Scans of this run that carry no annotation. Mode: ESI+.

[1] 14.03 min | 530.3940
251.1244 = 11; 250.1179 = 100; 233.1108 = 7; 233.0956 = 5
232.1068 = 23; 187.0874 = 4; 186.1056 = 2; 130.0489 = 2
121.0756 = 43; 118.0852 = 3; 104.0495 = 3

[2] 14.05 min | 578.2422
576.4026 = 11; 475.1542 = 20; 475.1351 = 12; 474.1660 = 31
473.2707 = 8; 473.1912 = 18; 473.1537 = 100; 472.7528 = 11
447.0455 = 9; 342.8458 = 8; 295.9745 = 10; 293.9784 = 11
264.9806 = 9; 246.9503 = 10; 228.9379 = 14; 188.0108 = 14
184.0722 = 15; 183.0250 = 18

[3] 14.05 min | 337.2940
308.8680 = 36; 299.9528 = 28; 291.8817 = 28; 290.8723 = 55
288.8795 = 100; 281.8738 = 27; 276.8741 = 39; 246.8817 = 26
236.8771 = 35; 236.1082 = 26; 221.8795 = 38; 220.8898 = 41
219.8808 = 32; 216.8884 = 32; 211.8863 = 26; 210.9203 = 26
131.9760 = 26; 121.0989 = 26

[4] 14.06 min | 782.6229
608.0283 = 2; 600.5005 = 4; 599.5014 = 12; 591.1680 = 2
515.9677 = 2; 500.7366 = 3; 337.2704 = 7; 336.1133 = 3
263.2388 = 5; 207.9993 = 3; 185.0770 = 7; 184.1180 = 2
184.1014 = 4; 184.0729 = 100; 123.1141 = 2; 109.9594 = 3
95.0845 = 4; 86.0940 = 2

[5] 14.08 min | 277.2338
253.8990 = 33; 252.9084 = 25; 251.9113 = 56; 234.8994 = 30
219.0582 = 100; 217.1442 = 57; 183.0338 = 26; 176.9847 = 48
173.0547 = 29; 171.0345 = 74; 162.1338 = 24; 153.0640 = 26
151.1169 = 38; 150.0225 = 26; 149.0243 = 92; 107.0852 = 37
96.0887 = 24; 95.0054 = 26

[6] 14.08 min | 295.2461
278.2223 = 68; 277.2129 = 100; 259.2067 = 28; 251.9083 = 55
247.9677 = 36; 189.1263 = 25; 179.1466 = 57; 171.1169 = 26
161.1310 = 98; 151.1126 = 72; 149.0212 = 36; 137.0955 = 27
107.0840 = 30; 107.0494 = 34; 100.0804 = 28; 99.0803 = 42
95.0877 = 49; 91.0543 = 39

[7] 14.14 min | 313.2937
294.2691 = 44; 288.9911 = 51; 288.8816 = 68; 279.2404 = 46
268.9135 = 47; 265.9720 = 47; 259.9102 = 72; 248.9111 = 100
246.8552 = 44; 236.8757 = 51; 229.9368 = 50; 228.8927 = 81
219.8869 = 87; 167.0752 = 47; 155.0629 = 44; 134.9951 = 47
100.9491 = 47; 90.9508 = 50

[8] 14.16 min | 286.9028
281.8983 = 42; 279.9071 = 71; 262.8980 = 61; 261.8951 = 98
258.8842 = 52; 256.8873 = 67; 253.9097 = 56; 251.9092 = 77
248.9016 = 35; 240.8715 = 42; 238.8785 = 61; 236.8975 = 57
233.8994 = 100; 232.8929 = 37; 230.8898 = 62; 228.8965 = 66
148.9627 = 52; 133.9753 = 50

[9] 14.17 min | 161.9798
160.0859 = 29; 150.9558 = 31; 149.9531 = 26; 148.0527 = 21
146.0682 = 27; 143.9704 = 18; 135.1107 = 23; 133.9744 = 77
119.9913 = 20; 119.0941 = 19; 118.9674 = 100; 116.9720 = 20
115.9692 = 27; 114.9559 = 18; 113.9618 = 28; 106.0696 = 22
105.9814 = 17; 105.0363 = 24

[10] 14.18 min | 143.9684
138.9761 = 11; 134.9595 = 13; 133.9725 = 28; 132.9680 = 11
128.0574 = 18; 127.0201 = 10; 125.9699 = 9; 124.0666 = 14
123.9694 = 14; 121.9815 = 14; 121.9646 = 72; 120.9338 = 10
118.9682 = 29; 116.9836 = 14; 116.9720 = 100; 112.9557 = 14
104.9579 = 12; 104.9454 = 12

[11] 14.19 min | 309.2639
288.8688 = 11; 286.8918 = 15; 286.8792 = 30; 268.8985 = 10
268.8725 = 10; 237.1396 = 11; 237.1113 = 10; 220.9069 = 10
205.8774 = 10; 204.8836 = 10; 196.1182 = 12; 189.0970 = 10
175.1567 = 12; 159.1080 = 19; 152.9617 = 11; 151.1703 = 10
150.0289 = 14; 149.0228 = 100

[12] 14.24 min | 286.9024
284.3275 = 21; 281.9034 = 21; 280.9056 = 18; 279.9057 = 47
263.8882 = 42; 258.8803 = 23; 256.8899 = 38; 253.9050 = 52
253.9014 = 53; 252.9095 = 26; 251.9100 = 100; 246.9048 = 31
236.8884 = 23; 234.8976 = 19; 233.8999 = 21; 148.9634 = 19
133.9741 = 22; 116.9727 = 26

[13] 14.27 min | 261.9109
257.8875 = 68; 255.9594 = 30; 255.9032 = 64; 254.9099 = 47
252.8596 = 45; 251.9416 = 34; 246.9051 = 77; 238.8749 = 100
237.8922 = 46; 233.9035 = 61; 228.9120 = 50; 220.8728 = 32
209.8993 = 97; 191.9919 = 29; 150.9746 = 30; 118.0875 = 68
112.0497 = 28; 101.0574 = 69

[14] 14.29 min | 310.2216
288.8764 = 21; 265.9757 = 16; 247.1687 = 100; 246.2159 = 11
236.0212 = 12; 219.1696 = 51; 218.8635 = 15; 203.1362 = 21
201.8699 = 14; 190.1637 = 11; 176.0614 = 11; 170.0624 = 12
150.0262 = 22; 149.0231 = 52; 145.1004 = 12; 140.0773 = 11
135.0818 = 17; 116.9717 = 16

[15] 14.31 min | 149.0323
133.0774 = 11; 132.0999 = 27; 123.9660 = 12; 123.1271 = 5
122.0475 = 13; 122.0289 = 10; 121.0568 = 16; 121.0397 = 84
121.0289 = 100; 118.9906 = 4; 118.9705 = 12; 118.9438 = 12
116.9720 = 10; 111.0442 = 27; 109.0735 = 10; 96.0812 = 13
89.9651 = 9; 74.0237 = 8

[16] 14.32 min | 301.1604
297.9124 = 30; 283.2083 = 49; 279.9026 = 72; 271.9091 = 44
261.9017 = 49; 256.3122 = 30; 245.0769 = 68; 236.8983 = 52
235.8813 = 37; 233.8976 = 30; 228.8564 = 42; 227.9218 = 30
221.1459 = 30; 216.0872 = 29; 187.1464 = 52; 118.9663 = 43
116.9730 = 100; 113.0597 = 45

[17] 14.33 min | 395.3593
367.1971 = 17; 356.9189 = 17; 353.8353 = 19; 351.8345 = 100
349.8369 = 50; 347.8862 = 54; 344.8177 = 22; 333.8221 = 21
330.9056 = 30; 330.8243 = 18; 329.8273 = 21; 302.8349 = 23
252.1836 = 17; 230.8868 = 23; 195.1243 = 30; 115.9632 = 52
109.1007 = 16; 89.0599 = 16

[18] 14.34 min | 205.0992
180.9742 = 14; 176.0939 = 12; 162.9821 = 13; 161.1296 = 10
154.9828 = 14; 152.9864 = 11; 149.0415 = 19; 149.0254 = 100
144.1725 = 10; 135.9875 = 17; 135.9691 = 39; 134.9731 = 18
133.9720 = 26; 121.0306 = 23; 120.0550 = 15; 104.9908 = 10
91.0647 = 10; 75.9498 = 10

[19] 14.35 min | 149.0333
139.0397 = 2; 123.9669 = 3; 122.0412 = 9; 122.0309 = 12
121.0394 = 47; 121.0285 = 100; 112.0551 = 2; 112.0478 = 4
111.0452 = 16; 109.0296 = 3; 108.0218 = 3; 98.0366 = 3
93.0322 = 17; 80.0263 = 4

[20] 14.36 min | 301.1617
301.1656 = 100; 285.1705 = 30; 261.8959 = 35; 248.9014 = 42
245.0714 = 31; 237.9347 = 39; 236.2447 = 37; 235.8613 = 33
228.8934 = 33; 228.1414 = 31; 211.8984 = 57; 210.8870 = 51
192.9200 = 34; 144.0916 = 32; 137.0590 = 38; 135.0769 = 36
133.9743 = 30; 113.0566 = 57

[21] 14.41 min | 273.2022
269.9238 = 12; 257.9028 = 11; 256.1720 = 14; 255.1740 = 100
252.8950 = 12; 251.9080 = 31; 244.2619 = 11; 225.1264 = 19
212.1556 = 12; 210.1140 = 13; 207.1203 = 9; 197.1572 = 14
197.1312 = 34; 175.0027 = 13; 157.0659 = 16; 151.9850 = 14
145.1022 = 9; 95.0830 = 11

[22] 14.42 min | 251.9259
241.9830 = 28; 234.1693 = 24; 227.9934 = 24; 227.8640 = 32
225.0237 = 28; 218.8843 = 27; 210.1318 = 27; 208.0025 = 27
206.9132 = 32; 196.9620 = 47; 187.9619 = 27; 169.9481 = 37
159.0127 = 25; 151.9864 = 24; 150.9558 = 28; 133.9725 = 29
115.9669 = 100; 107.0883 = 36

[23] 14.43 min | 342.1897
340.1753 = 20; 313.3853 = 28; 306.2156 = 21; 302.1973 = 19
302.1419 = 36; 301.1382 = 100; 297.8751 = 28; 279.8983 = 50
261.8976 = 42; 261.8711 = 21; 252.0801 = 20; 211.1315 = 23
171.9769 = 25; 163.0298 = 20; 150.9614 = 18; 139.9831 = 18
116.9727 = 30; 95.0860 = 19

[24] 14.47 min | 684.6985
667.6439 = 54; 666.6476 = 85; 666.6098 = 24; 416.9757 = 22
372.1988 = 22; 328.3210 = 27; 310.3137 = 39; 301.2932 = 28
300.2929 = 58; 284.2845 = 30; 282.2795 = 100; 267.0980 = 38
265.2520 = 25; 264.2661 = 86; 252.2673 = 22; 185.0706 = 22
178.1189 = 24; 82.0663 = 21

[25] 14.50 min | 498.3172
480.2707 = 4; 480.2398 = 2; 394.2477 = 6; 393.2393 = 37
326.3165 = 3; 326.2717 = 9; 314.2801 = 18; 313.2738 = 100
280.2672 = 2; 260.0547 = 8; 239.2366 = 2; 173.0223 = 3
155.0119 = 7; 106.0497 = 4; 98.9818 = 8; 88.0394 = 5

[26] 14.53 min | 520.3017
520.3005 = 51; 501.1477 = 23; 495.8261 = 30; 444.7407 = 29
433.2360 = 93; 423.8149 = 24; 415.2180 = 100; 372.8736 = 25
337.2742 = 74; 314.2771 = 47; 295.1285 = 25; 248.0906 = 24
207.9931 = 90; 195.0051 = 36; 184.0765 = 29; 156.0404 = 23
109.0607 = 22; 93.0755 = 29

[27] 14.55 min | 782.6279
600.5069 = 4; 600.4884 = 3; 599.5169 = 7; 185.0753 = 11
184.1081 = 4; 184.0942 = 10; 184.0727 = 100; 124.9996 = 4

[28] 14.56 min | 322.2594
290.2472 = 24; 290.2109 = 100; 272.8774 = 15; 258.8823 = 14
236.8592 = 13; 224.1519 = 12; 201.0995 = 12; 193.1412 = 13
192.1329 = 34; 165.1109 = 29; 149.0204 = 26; 138.1319 = 15
135.0759 = 24; 122.0610 = 18; 119.0156 = 12; 115.1069 = 13
97.0990 = 21; 89.0591 = 17

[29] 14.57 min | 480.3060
468.8120 = 14; 464.3110 = 43; 456.7409 = 18; 442.8670 = 12
425.8248 = 11; 421.2680 = 17; 342.3050 = 14; 341.3429 = 21
341.3073 = 100; 325.0388 = 12; 315.8020 = 17; 313.1604 = 12
310.8269 = 20; 310.2987 = 12; 303.8040 = 15; 289.8896 = 11
229.9252 = 11; 216.0580 = 18

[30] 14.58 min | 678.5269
676.4399 = 42; 658.4828 = 35; 519.7753 = 35; 474.1403 = 33
464.8001 = 34; 425.0575 = 37; 350.7996 = 35; 269.1621 = 32
185.0685 = 37; 184.0708 = 100; 183.0312 = 36; 178.1332 = 33
177.1457 = 32; 155.0800 = 33; 140.0864 = 34; 133.0852 = 52
124.0819 = 34; 93.0755 = 35

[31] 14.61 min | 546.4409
546.4473 = 13; 530.3729 = 34; 529.3737 = 100; 511.1541 = 12
404.2410 = 15; 403.2330 = 40; 336.2635 = 14; 335.2584 = 25
328.7032 = 15; 315.1789 = 17; 291.2275 = 20; 247.2074 = 18
239.1570 = 12; 177.1142 = 16; 133.0875 = 22; 121.1037 = 13
121.0661 = 36; 87.0445 = 12

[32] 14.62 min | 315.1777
269.8706 = 57; 267.1767 = 41; 251.9074 = 100; 235.8824 = 42
233.9093 = 41; 229.8649 = 43; 221.1960 = 42; 219.8706 = 42
217.1507 = 41; 190.9392 = 43; 189.0128 = 49; 163.1568 = 42
135.9661 = 42; 134.0186 = 39; 118.9622 = 45; 113.1315 = 50
105.0724 = 41; 95.0534 = 68

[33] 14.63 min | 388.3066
369.1277 = 65; 359.8022 = 37; 359.1811 = 44; 341.8629 = 42
327.0874 = 95; 327.0747 = 100; 306.8963 = 41; 289.9521 = 38
243.1962 = 49; 210.8803 = 41; 207.0960 = 80; 207.0542 = 42
205.1049 = 37; 178.1149 = 42; 163.9693 = 37; 149.9662 = 38
149.0207 = 41; 139.1458 = 44

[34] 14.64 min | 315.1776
315.1791 = 68; 313.2742 = 67; 303.8761 = 39; 287.9321 = 67
276.8716 = 38; 274.9276 = 100; 269.9211 = 41; 251.9159 = 95
251.8639 = 70; 245.0714 = 39; 235.8754 = 43; 233.9007 = 57
209.1167 = 39; 207.8766 = 42; 148.9639 = 68; 140.0646 = 46
134.0292 = 42; 133.9760 = 37

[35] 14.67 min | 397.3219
355.2174 = 13; 353.8396 = 12; 351.9244 = 12; 351.8519 = 41
351.8321 = 100; 349.2044 = 12; 343.2758 = 16; 334.8571 = 14
289.9156 = 11; 249.1091 = 14; 218.0155 = 12; 216.9760 = 17
196.1075 = 12; 191.0047 = 12; 167.0099 = 11; 157.0460 = 11
133.9743 = 31; 107.0890 = 11

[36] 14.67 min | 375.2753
359.2333 = 63; 358.8011 = 63; 357.2631 = 71; 349.8197 = 67
341.0567 = 100; 333.8564 = 92; 333.8326 = 88; 332.2288 = 96
329.2669 = 67; 318.8861 = 69; 315.1586 = 92; 311.2021 = 63
218.8934 = 67; 196.1182 = 63; 188.1509 = 88; 162.9320 = 73
155.9601 = 65; 94.0870 = 60

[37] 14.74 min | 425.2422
408.3246 = 24; 407.2952 = 24; 407.1840 = 27; 377.3017 = 23
365.1931 = 100; 337.3830 = 23; 312.8083 = 22; 281.1443 = 25
239.1497 = 29; 239.1381 = 40; 233.9936 = 24; 230.1156 = 22
205.1290 = 27; 175.1101 = 25; 167.0415 = 24; 148.9602 = 37
140.0708 = 90; 135.0822 = 22

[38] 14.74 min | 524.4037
522.5960 = 83; 506.3495 = 10; 497.8369 = 13; 495.8487 = 20
495.8408 = 23; 477.8099 = 11; 399.7920 = 27; 327.2076 = 19
299.3484 = 11; 298.3466 = 20; 272.3232 = 9; 270.3059 = 10
205.1290 = 8; 184.0948 = 26; 184.0730 = 100; 104.1047 = 21
86.1007 = 11; 86.0930 = 20

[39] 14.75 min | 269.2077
228.1475 = 24; 227.1408 = 57; 213.1319 = 52; 213.1203 = 37
201.1559 = 29; 195.1376 = 29; 195.1183 = 23; 185.0978 = 41
179.0853 = 58; 171.0795 = 100; 155.0885 = 38; 155.0815 = 32
155.0610 = 21; 150.9840 = 25; 143.0827 = 22; 131.0859 = 21
128.0606 = 57; 117.0780 = 22

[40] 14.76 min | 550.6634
518.1223 = 13; 513.3525 = 11; 508.3011 = 11; 505.0471 = 12
492.8052 = 17; 473.0909 = 12; 405.9616 = 13; 360.8949 = 13
343.2881 = 14; 307.9297 = 13; 300.1808 = 11; 299.3541 = 22
298.3446 = 100; 251.9173 = 12; 214.9747 = 11; 184.0721 = 17
140.0690 = 20; 112.1096 = 12

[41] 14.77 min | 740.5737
603.5202 = 11; 601.5073 = 19; 600.5114 = 43; 600.5038 = 42
599.5377 = 23; 599.5031 = 100; 598.5100 = 11; 321.9084 = 11
320.2681 = 10; 306.2856 = 11; 263.2483 = 18; 245.2346 = 18
236.8815 = 12; 178.1248 = 11; 132.0815 = 10; 93.0720 = 19
89.0609 = 10; 81.0722 = 14

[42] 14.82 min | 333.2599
329.1335 = 50; 317.2044 = 50; 309.8534 = 57; 288.8798 = 64
286.8948 = 69; 286.8807 = 90; 234.9031 = 50; 232.0797 = 50
229.9879 = 55; 228.8808 = 76; 205.0216 = 52; 193.8822 = 48
190.0560 = 48; 182.8800 = 53; 175.1020 = 64; 170.9980 = 52
140.0664 = 48; 91.0551 = 100

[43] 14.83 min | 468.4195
433.2647 = 5; 385.9171 = 5; 371.9802 = 5; 362.2214 = 11
332.8041 = 5; 329.1946 = 5; 311.2535 = 5; 310.3143 = 5
284.1815 = 10; 283.2247 = 6; 283.1763 = 100; 177.1152 = 9
145.1040 = 5; 133.0986 = 6; 133.0846 = 10; 121.1174 = 6
112.0853 = 5; 87.0438 = 7

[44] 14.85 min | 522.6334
522.6385 = 40; 520.2786 = 13; 496.8304 = 13; 495.8326 = 32
439.8434 = 11; 399.7930 = 14; 337.2864 = 13; 299.3484 = 17
298.3462 = 27; 298.3086 = 12; 296.3383 = 11; 295.1206 = 9
271.3227 = 10; 270.3240 = 31; 270.3154 = 33; 184.0924 = 19
184.0739 = 100; 104.1070 = 27

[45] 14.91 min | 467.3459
467.3448 = 16; 452.3938 = 16; 452.3703 = 40; 451.4013 = 24
451.3693 = 100; 451.3550 = 99; 431.3140 = 20; 284.1795 = 23
283.1726 = 75; 258.2503 = 28; 257.2603 = 31; 257.2467 = 48
239.1471 = 22; 213.2187 = 24; 188.0714 = 32; 177.1129 = 24
133.0870 = 19; 89.0598 = 24

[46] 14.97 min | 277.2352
219.0568 = 44; 211.0114 = 3; 201.0437 = 5; 183.0353 = 5
173.0505 = 14; 149.0497 = 4; 149.0231 = 100; 147.0356 = 3
141.0683 = 3; 135.1159 = 7; 133.1039 = 3; 131.1087 = 3
129.0681 = 7; 121.0279 = 9; 98.0312 = 3; 93.0785 = 3
93.0667 = 5; 79.0533 = 3

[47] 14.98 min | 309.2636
277.2159 = 100; 249.2237 = 19; 179.1433 = 85; 163.1120 = 22
161.1367 = 17; 151.1110 = 81; 149.1328 = 16; 149.0237 = 16
135.1170 = 37; 121.1003 = 18; 109.1009 = 26; 107.0832 = 25
105.0703 = 17; 99.0809 = 40; 95.0857 = 20; 93.0704 = 23
91.0541 = 24; 81.0683 = 16

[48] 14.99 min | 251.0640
249.2131 = 31; 241.9846 = 86; 233.0481 = 59; 210.0918 = 25
196.9651 = 100; 181.0813 = 25; 179.0887 = 34; 156.1494 = 34
154.0713 = 27; 153.0722 = 55; 152.0562 = 68; 151.1232 = 24
139.9650 = 31; 138.9779 = 32; 101.0552 = 33; 95.0486 = 65
94.0751 = 25; 90.9741 = 27

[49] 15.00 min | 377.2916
363.3463 = 85; 363.3243 = 72; 363.3039 = 62; 350.8426 = 66
310.1660 = 74; 309.1709 = 100; 293.2013 = 64; 240.2283 = 66
219.0664 = 94; 213.2365 = 64; 195.1259 = 96; 179.9973 = 75
169.0637 = 62; 165.1456 = 58; 146.0349 = 62; 121.0972 = 60
117.0678 = 87; 83.0845 = 58

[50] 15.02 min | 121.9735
117.1194 = 23; 96.0437 = 74; 95.0591 = 74; 79.0560 = 97
78.0520 = 100; 76.8838 = 19

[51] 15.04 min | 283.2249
279.9023 = 13; 261.8956 = 17; 259.8970 = 14; 238.8825 = 10
228.8957 = 7; 227.1597 = 7; 227.1429 = 10; 213.1292 = 100
209.0945 = 8; 186.0632 = 6; 171.0789 = 23; 164.1183 = 6
155.0762 = 12; 149.1328 = 7; 147.0560 = 6; 143.0095 = 6
128.0747 = 7; 107.0858 = 7

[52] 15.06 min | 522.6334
520.3002 = 10; 509.4109 = 14; 496.8419 = 13; 495.8372 = 23
495.8237 = 31; 494.8364 = 10; 399.7888 = 11; 320.8052 = 11
306.2816 = 18; 299.3477 = 32; 298.3445 = 100; 296.3281 = 11
271.3216 = 20; 271.3109 = 13; 270.3302 = 27; 270.3163 = 97
268.3085 = 15; 184.0703 = 18

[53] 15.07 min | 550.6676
548.4399 = 6; 540.9030 = 8; 438.7787 = 5; 299.3515 = 24
298.3462 = 100; 283.2066 = 5; 277.1595 = 6; 244.1831 = 7
243.1651 = 6; 221.1348 = 8; 218.0245 = 5; 199.0230 = 6
187.0920 = 5; 185.0804 = 7; 177.1213 = 6; 141.0883 = 5
136.0911 = 5; 132.0798 = 5

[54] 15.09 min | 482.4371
482.4426 = 6; 480.5166 = 9; 465.3943 = 8; 465.3756 = 17
301.0541 = 10; 299.0608 = 13; 297.0857 = 7; 284.1807 = 17
283.2133 = 7; 283.1755 = 100; 225.0405 = 10; 223.0645 = 17
221.1339 = 7; 202.1064 = 26; 185.0832 = 8; 177.1138 = 18
133.0826 = 23; 89.0607 = 10

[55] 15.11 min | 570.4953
555.5095 = 10; 554.5303 = 15; 554.5079 = 15; 553.4366 = 15
403.2734 = 4; 372.2348 = 10; 371.2917 = 5; 371.2304 = 100
310.1918 = 4; 300.2827 = 4; 282.2791 = 12; 270.2783 = 5
239.1472 = 4; 221.1366 = 6; 177.1219 = 6; 177.1132 = 10
133.0884 = 5; 89.0593 = 10

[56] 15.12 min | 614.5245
612.1845 = 18; 612.1796 = 26; 598.4578 = 7; 597.4730 = 11
597.4553 = 15; 416.2549 = 20; 415.3161 = 8; 415.2527 = 100
415.2276 = 7; 358.0534 = 8; 357.0677 = 21; 337.2795 = 8
327.2062 = 7; 285.0101 = 10; 240.0966 = 7; 167.0580 = 7
133.0855 = 18; 89.0594 = 12

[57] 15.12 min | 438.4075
421.3579 = 5; 240.1517 = 16; 239.1692 = 10; 239.1491 = 100
195.1247 = 4; 177.1105 = 9; 151.0961 = 5; 133.0856 = 20
89.0610 = 11

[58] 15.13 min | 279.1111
243.0243 = 4; 229.8997 = 4; 219.0559 = 36; 209.0909 = 5
201.0450 = 16; 183.0313 = 8; 173.0524 = 16; 167.0336 = 10
156.9961 = 5; 154.0770 = 4; 150.0261 = 7; 149.0509 = 4
149.0246 = 100; 121.0384 = 7; 121.0281 = 8; 113.0159 = 4
95.0047 = 6; 93.0696 = 5

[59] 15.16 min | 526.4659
524.6034 = 17; 524.3595 = 5; 523.6075 = 23; 523.5822 = 6
510.4066 = 4; 509.4043 = 23; 337.2693 = 4; 328.2050 = 16
327.2373 = 6; 327.2013 = 100; 283.1758 = 4; 221.1500 = 4
178.1200 = 3; 177.1135 = 17; 133.0957 = 3; 133.0844 = 15
89.0635 = 7; 89.0569 = 5

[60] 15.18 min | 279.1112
219.0750 = 14; 219.0556 = 22; 216.1097 = 4; 201.0425 = 14
194.1038 = 5; 183.0344 = 7; 173.0529 = 5; 154.0778 = 5
150.0431 = 4; 150.0254 = 14; 149.0401 = 13; 149.0232 = 100
147.0542 = 4; 147.0367 = 6; 128.0682 = 7; 128.0624 = 6
121.0399 = 4; 121.0284 = 8

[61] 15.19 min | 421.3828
419.3265 = 23; 419.2782 = 54; 419.2576 = 26; 407.3309 = 24
286.2133 = 18; 283.9078 = 18; 264.0804 = 20; 255.2264 = 27
239.1513 = 76; 179.1419 = 19; 172.1108 = 19; 169.1911 = 21
163.1099 = 19; 149.0228 = 100; 143.0717 = 18; 128.0661 = 19
97.0289 = 20; 89.0601 = 32

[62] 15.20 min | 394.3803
377.3271 = 4; 375.3005 = 4; 196.1250 = 9; 195.1230 = 100
177.1135 = 6; 151.0943 = 3; 149.0199 = 2; 133.0856 = 20
107.0709 = 3; 89.0599 = 14

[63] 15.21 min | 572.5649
570.4630 = 19; 570.4452 = 12; 556.5251 = 16; 556.5083 = 12
555.5157 = 34; 554.5114 = 100; 553.4329 = 14; 536.5031 = 13
372.2409 = 12; 371.2564 = 11; 371.2363 = 19; 371.2271 = 25
314.2672 = 14; 300.2866 = 20; 283.2823 = 18; 282.2803 = 55
264.2709 = 31; 254.2856 = 14

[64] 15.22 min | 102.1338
102.1302 = 100; 100.0743 = 15; 96.1893 = 5; 79.1309 = 5
71.8236 = 5

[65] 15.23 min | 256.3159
253.9624 = 23; 249.9337 = 24; 241.0856 = 19; 240.1263 = 22
240.0552 = 22; 233.8929 = 18; 228.1529 = 17; 220.8819 = 17
215.1723 = 22; 209.0967 = 19; 177.1233 = 19; 157.0767 = 18
152.0562 = 22; 144.1745 = 100; 131.1648 = 18; 121.0567 = 18
95.1069 = 17; 81.0681 = 25

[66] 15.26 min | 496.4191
494.5760 = 26; 494.5596 = 33; 479.3589 = 11; 478.8083 = 10
469.3609 = 13; 459.8135 = 10; 452.3665 = 25; 451.3645 = 100
400.7893 = 10; 363.3171 = 15; 319.7987 = 11; 283.1760 = 26
258.2471 = 10; 257.2401 = 13; 219.8746 = 12; 161.0834 = 13
151.0931 = 9; 147.1167 = 11

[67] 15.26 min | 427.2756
425.2873 = 100; 417.0726 = 31; 391.2839 = 30; 357.0322 = 34
326.2792 = 32; 316.1039 = 30; 301.1451 = 91; 268.1910 = 31
267.1669 = 58; 239.1310 = 39; 223.1514 = 32; 199.1462 = 35
164.0167 = 36; 162.9086 = 31; 157.1054 = 34; 143.0882 = 30
95.0516 = 31; 83.9267 = 30

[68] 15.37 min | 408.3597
408.3540 = 31; 406.3274 = 27; 391.3282 = 27; 363.3109 = 100
343.2682 = 20; 256.2681 = 20; 251.0507 = 25; 239.1947 = 37
236.2094 = 21; 223.9296 = 19; 219.1358 = 24; 205.1049 = 35
196.1275 = 42; 195.1282 = 57; 195.1199 = 60; 165.1240 = 23
133.0845 = 62; 107.0858 = 19

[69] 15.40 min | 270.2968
268.2011 = 3; 251.0385 = 3; 250.9910 = 8; 211.0582 = 3
210.0563 = 3; 207.2018 = 4; 196.9631 = 5; 185.8482 = 4
184.1118 = 6; 172.1730 = 3; 167.0871 = 3; 159.1580 = 15
158.9895 = 4; 158.1752 = 11; 158.1533 = 100; 153.9896 = 4
136.0608 = 7; 128.1094 = 3

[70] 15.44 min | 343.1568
341.2914 = 53; 341.2715 = 67; 341.2575 = 76; 328.0791 = 50
327.0427 = 100; 324.0929 = 50; 297.8963 = 57; 271.1574 = 52
263.1509 = 50; 251.9198 = 48; 221.1345 = 48; 213.0846 = 62
211.2005 = 60; 176.0310 = 48; 133.0880 = 52; 103.0377 = 59
99.0814 = 48; 90.9756 = 57

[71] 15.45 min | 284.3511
282.2440 = 51; 269.1245 = 82; 250.9270 = 54; 247.8893 = 82
246.9095 = 66; 236.8763 = 74; 227.0997 = 54; 211.8818 = 52
203.8764 = 75; 197.1323 = 95; 189.0738 = 52; 176.1122 = 54
151.0800 = 52; 147.0783 = 57; 123.1178 = 100; 116.9720 = 77
101.0691 = 51; 91.0574 = 51

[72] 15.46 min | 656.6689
640.6107 = 24; 639.6732 = 20; 639.6197 = 22; 638.6220 = 59
638.5977 = 88; 622.5856 = 24; 424.8145 = 19; 356.3638 = 27
300.2980 = 62; 300.2866 = 62; 283.2821 = 39; 282.2780 = 100
265.2497 = 37; 264.2660 = 71; 252.2843 = 24; 153.0905 = 19
133.0842 = 31; 97.1013 = 20

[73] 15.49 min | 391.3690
389.2414 = 16; 376.3004 = 6; 375.3464 = 10; 327.0290 = 6
251.1805 = 9; 249.1672 = 6; 241.2568 = 6; 235.0228 = 6
200.8716 = 6; 195.1252 = 18; 194.9986 = 6; 178.0617 = 5
169.1075 = 7; 167.0405 = 9; 150.0337 = 5; 149.0238 = 100
133.0890 = 6; 113.0582 = 5

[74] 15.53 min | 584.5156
568.5501 = 5; 567.4446 = 8; 565.5267 = 6; 423.1754 = 5
373.2213 = 4; 372.2323 = 5; 371.2253 = 100; 333.3210 = 5
307.2827 = 5; 283.2640 = 10; 270.8349 = 5; 199.2110 = 5
195.1248 = 5; 190.9019 = 9; 177.1159 = 15; 175.1283 = 5
154.1340 = 5; 89.0603 = 9
